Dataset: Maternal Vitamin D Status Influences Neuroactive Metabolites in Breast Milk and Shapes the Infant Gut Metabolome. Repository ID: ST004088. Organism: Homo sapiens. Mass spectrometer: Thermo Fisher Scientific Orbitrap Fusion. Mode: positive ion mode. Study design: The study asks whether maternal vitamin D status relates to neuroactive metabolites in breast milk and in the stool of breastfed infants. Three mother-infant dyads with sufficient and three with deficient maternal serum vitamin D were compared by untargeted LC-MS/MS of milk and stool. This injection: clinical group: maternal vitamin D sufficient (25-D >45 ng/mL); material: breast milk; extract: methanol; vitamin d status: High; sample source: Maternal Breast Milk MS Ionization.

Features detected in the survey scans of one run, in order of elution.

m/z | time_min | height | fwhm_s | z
371.3519 | 0.10 | 1.5e4 | 7 | -
371.2835 | 0.12 | 1.6e4 | 10 | -
372.3028 | 0.13 | 3.1e4 | 15 | -
371.2489 | 0.17 | 1.5e4 | 7 | -
187.9595 | 0.20 | 1.5e4 | 6 | -
371.2675 | 0.20 | 2.1e4 | 11 | -
371.2311 | 0.21 | 2.0e4 | 6 | -
369.3115 | 0.22 | 1.6e4 | 4 | -
372.3036 | 0.28 | 3.8e4 | 4 | -
371.2812 | 0.29 | 1.8e4 | 5 | -
372.3321 | 0.33 | 2.1e4 | 5 | -
371.2495 | 0.34 | 2.5e4 | 4 | -
372.3028 | 0.34 | 3.2e4 | 10 | -
434.3005 | 0.38 | 1.6e4 | 8 | -
371.3609 | 0.38 | 1.5e4 | 4 | -
169.0521 | 0.42 | 1.3e4 | 25 | -
434.3003 | 0.46 | 1.6e4 | 5 | -
372.3321 | 0.48 | 2.7e4 | 7 | -
371.3672 | 0.48 | 2.9e4 | 10 | -
371.3721 | 0.51 | 1.3e4 | 8 | -
372.3033 | 0.53 | 3.4e4 | 11 | -
371.2806 | 0.53 | 2.4e4 | 8 | -
371.2284 | 0.53 | 2.3e4 | 33 | -
371.3546 | 0.53 | 1.9e4 | 17 | -
371.3547 | 0.58 | 1.8e4 | 14 | -
371.3807 | 0.59 | 1.6e4 | 5 | -
371.2488 | 0.59 | 1.4e4 | 13 | -
447.1164 | 0.60 | 1.4e4 | 26 | -
371.3987 | 0.64 | 2.1e4 | 5 | -
371.3681 | 0.68 | 2.8e4 | 6 | -
372.3320 | 0.72 | 2.3e4 | 8 | -
371.2839 | 0.72 | 1.7e4 | 11 | -
371.2888 | 0.78 | 3.2e4 | 13 | 1
372.3034 | 0.79 | 3.4e4 | 26 | -
371.3624 | 0.81 | 2.7e4 | 6 | -
434.3008 | 0.83 | 1.5e4 | 18 | -
371.3778 | 0.87 | 1.3e4 | 7 | -
371.2784 | 0.87 | 1.7e4 | 11 | -
371.2725 | 0.90 | 1.4e4 | 8 | -
434.3000 | 0.93 | 1.3e4 | 9 | -
369.3189 | 1.00 | 2.4e4 | 6 | -
371.3444 | 1.00 | 2.9e4 | 5 | -
371.2648 | 1.01 | 3.1e4 | 6 | -
156.9907 | 1.05 | 2.6e4 | 9 | -
133.9747 | 1.05 | 2.1e4 | 9 | -
188.9786 | 1.05 | 1.7e4 | 10 | -
118.9674 | 1.05 | 5.1e4 | 9 | -
163.9650 | 1.05 | 3.6e4 | 10 | -
100.5101 | 1.05 | 2.8e4 | 7 | -
117.9798 | 1.05 | 1.8e4 | 11 | -
161.9696 | 1.06 | 8.7e4 | 9 | -
141.9833 | 1.06 | 5.7e4 | 8 | -
117.9596 | 1.06 | 5.4e4 | 9 | -
140.9957 | 1.06 | 4.8e4 | 8 | -
371.3639 | 1.06 | 3.1e4 | 5 | -
356.1365 | 1.06 | 2.3e4 | 9 | -
228.9753 | 1.06 | 1.9e4 | 9 | -
255.1478 | 1.06 | 1.5e4 | 9 | -
143.9590 | 1.07 | 7.2e4 | 7 | -
145.9544 | 1.07 | 2.6e4 | 7 | -
142.9912 | 1.07 | 2.3e4 | 7 | -
371.2846 | 1.07 | 2.1e4 | 10 | -
111.0203 | 1.07 | 2.0e4 | 7 | -
371.3988 | 1.08 | 2.4e4 | 5 | -
371.3567 | 1.10 | 1.9e4 | 9 | -
371.2796 | 1.10 | 1.6e4 | 9 | -
371.2265 | 1.13 | 2.3e4 | 34 | -
434.3007 | 1.16 | 1.8e4 | 29 | -
371.4018 | 1.17 | 2.4e4 | 11 | -
136.9532 | 1.22 | 4.0e4 | 56 | -
169.0521 | 1.22 | 1.4e4 | 4 | -
429.3841 | 1.22 | 1.4e4 | 46 | -
373.0983 | 1.23 | 1.3e4 | 87 | -
164.9481 | 1.24 | 2.9e4 | 49 | -
371.2828 | 1.24 | 1.8e4 | 15 | 3
146.9375 | 1.24 | 1.6e4 | 33 | -
371.2923 | 1.28 | 3.4e4 | 11 | -
124.0411 | 1.28 | 2.9e4 | 4 | -
372.3321 | 1.28 | 2.8e4 | 32 | -
153.0328 | 1.29 | 1.1e5 | 11 | -
455.2674 | 1.29 | 6.5e4 | 11 | -
238.1727 | 1.29 | 5.7e4 | 11 | 2
322.1862 | 1.29 | 5.6e4 | 11 | -
255.9389 | 1.29 | 4.5e4 | 8 | -
101.0252 | 1.29 | 3.6e4 | 11 | -
139.0179 | 1.29 | 3.3e4 | 10 | -
123.0139 | 1.29 | 2.5e4 | 11 | -
169.0458 | 1.29 | 2.3e4 | 8 | -
195.0251 | 1.29 | 2.2e4 | 12 | -
232.9229 | 1.29 | 1.6e4 | 11 | -
369.3189 | 1.29 | 1.5e4 | 2 | -
338.1638 | 1.30 | 5.5e4 | 10 | 1
226.1498 | 1.30 | 1.9e4 | 9 | -
162.0074 | 1.30 | 1.7e4 | 15 | -
315.1479 | 1.30 | 1.4e4 | 10 | -
146.0298 | 1.32 | 7.9e4 | 11 | 1
118.0350 | 1.32 | 3.7e4 | 10 | -
210.0611 | 1.32 | 2.4e4 | 9 | -
211.0026 | 1.32 | 2.4e4 | 11 | -
248.9004 | 1.32 | 2.3e4 | 13 | -
265.0155 | 1.32 | 2.3e4 | 8 | -
114.9877 | 1.32 | 2.2e4 | 8 | -
187.9867 | 1.32 | 1.9e4 | 14 | -
242.1405 | 1.32 | 1.5e4 | 3 | -
456.2709 | 1.32 | 1.5e4 | 12 | -
152.0360 | 1.32 | 9.9e4 | 11 | 1
246.1614 | 1.32 | 9.5e4 | 10 | 2
241.9996 | 1.32 | 8.2e4 | 8 | 1
102.0220 | 1.32 | 5.6e4 | 11 | -
218.9836 | 1.32 | 5.0e4 | 9 | -
116.0019 | 1.32 | 4.2e4 | 11 | -
174.0247 | 1.32 | 3.7e4 | 11 | -
141.0509 | 1.32 | 3.1e4 | 10 | -
257.9771 | 1.32 | 3.0e4 | 10 | -
157.0150 | 1.32 | 2.9e4 | 8 | -
218.9481 | 1.32 | 1.6e4 | 10 | -
372.1006 | 1.32 | 1.5e4 | 27 | -
226.0386 | 1.32 | 1.3e4 | 7 | -
224.9897 | 1.32 | 1.3e4 | 5 | -
216.9506 | 1.33 | 1.0e5 | 11 | -
439.2898 | 1.33 | 7.9e4 | 11 | 1
111.0096 | 1.33 | 6.6e4 | 11 | -
225.6482 | 1.33 | 6.5e4 | 10 | -
371.3354 | 1.33 | 6.4e4 | 3 | -
223.9889 | 1.33 | 4.4e4 | 7 | -
271.9164 | 1.33 | 3.4e4 | 14 | -
229.6160 | 1.33 | 2.1e4 | 7 | -
182.1101 | 1.33 | 1.8e4 | 9 | -
172.0091 | 1.33 | 1.7e4 | 13 | -
241.9641 | 1.33 | 1.7e4 | 10 | -
240.9672 | 1.33 | 1.6e4 | 9 | -
249.9257 | 1.33 | 1.5e4 | 6 | -
230.8899 | 1.33 | 1.3e4 | 13 | -
220.9812 | 1.34 | 1.5e4 | 7 | -
215.9815 | 1.34 | 1.3e4 | 11 | -
297.1372 | 1.34 | 1.3e4 | 8 | -
130.9652 | 1.35 | 5.8e4 | 12 | -
129.9792 | 1.35 | 2.4e4 | 11 | -
369.3182 | 1.35 | 2.1e4 | 5 | -
166.9863 | 1.35 | 1.4e4 | 13 | -
169.0523 | 1.35 | 1.4e4 | 5 | -
272.9416 | 1.36 | 2.1e4 | 11 | -
234.9611 | 1.36 | 2.1e4 | 12 | -
217.9513 | 1.36 | 1.5e4 | 10 | -
371.3655 | 1.37 | 2.5e4 | 9 | -
203.2230 | 1.37 | 2.1e4 | 10 | -
146.1652 | 1.37 | 1.7e4 | 8 | -
193.5964 | 1.37 | 1.3e4 | 8 | -
239.9665 | 1.38 | 1.1e5 | 10 | -
255.9441 | 1.38 | 6.7e4 | 9 | -
214.9176 | 1.38 | 4.2e4 | 11 | -
371.3496 | 1.38 | 1.7e4 | 23 | -
232.9281 | 1.39 | 7.2e4 | 10 | -
147.1128 | 1.41 | 5.2e4 | 17 | -
130.0863 | 1.41 | 4.3e4 | 21 | -
297.1462 | 1.42 | 2.8e4 | 10 | -
465.3334 | 1.42 | 2.4e4 | 9 | -
304.8920 | 1.42 | 2.3e4 | 7 | -
358.8347 | 1.42 | 2.1e4 | 7 | -
282.9012 | 1.42 | 1.9e4 | 5 | -
351.0994 | 1.42 | 1.8e4 | 9 | -
366.8629 | 1.42 | 1.3e4 | 3 | -
413.2659 | 1.42 | 1.3e4 | 12 | -
345.1677 | 1.43 | 4.9e4 | 12 | -
429.2397 | 1.43 | 3.3e4 | 11 | -
252.8824 | 1.43 | 2.8e4 | 7 | -
364.9642 | 1.43 | 2.8e4 | 12 | -
366.9611 | 1.43 | 2.5e4 | 11 | -
189.0524 | 1.43 | 2.4e4 | 13 | -
266.9274 | 1.43 | 1.8e4 | 6 | -
388.8559 | 1.43 | 1.4e4 | 6 | -
371.3790 | 1.43 | 1.3e4 | 7 | -
382.8395 | 1.43 | 1.3e4 | 6 | -
170.0924 | 1.44 | 7.3e4 | 17 | -
342.1394 | 1.44 | 2.9e4 | 17 | -
320.8657 | 1.44 | 2.5e4 | 6 | -
201.0888 | 1.44 | 2.4e4 | 12 | -
124.9227 | 1.44 | 1.5e4 | 6 | -
432.3680 | 1.44 | 1.4e4 | 8 | -
122.9246 | 1.45 | 8.3e4 | 7 | -
274.8732 | 1.45 | 7.3e4 | 7 | -
290.8471 | 1.45 | 5.8e4 | 6 | -
336.8435 | 1.45 | 4.2e4 | 7 | -
206.8859 | 1.45 | 4.1e4 | 7 | -
258.8993 | 1.45 | 3.8e4 | 7 | -
236.9048 | 1.45 | 3.6e4 | 6 | -
320.8698 | 1.45 | 3.1e4 | 7 | -
372.3021 | 1.45 | 2.4e4 | 11 | -
292.8452 | 1.45 | 2.1e4 | 6 | -
276.8714 | 1.45 | 2.0e4 | 6 | -
317.1149 | 1.45 | 1.8e4 | 12 | -
298.8786 | 1.45 | 1.8e4 | 6 | -
282.9051 | 1.45 | 1.7e4 | 6 | -
350.8886 | 1.45 | 1.7e4 | 7 | -
417.2069 | 1.45 | 1.5e4 | 11 | -
488.7911 | 1.45 | 1.5e4 | 5 | -
242.9253 | 1.45 | 1.4e4 | 6 | -
410.8476 | 1.45 | 1.4e4 | 6 | -
426.8215 | 1.45 | 1.3e4 | 7 | -
233.0785 | 1.46 | 4.2e4 | 12 | -
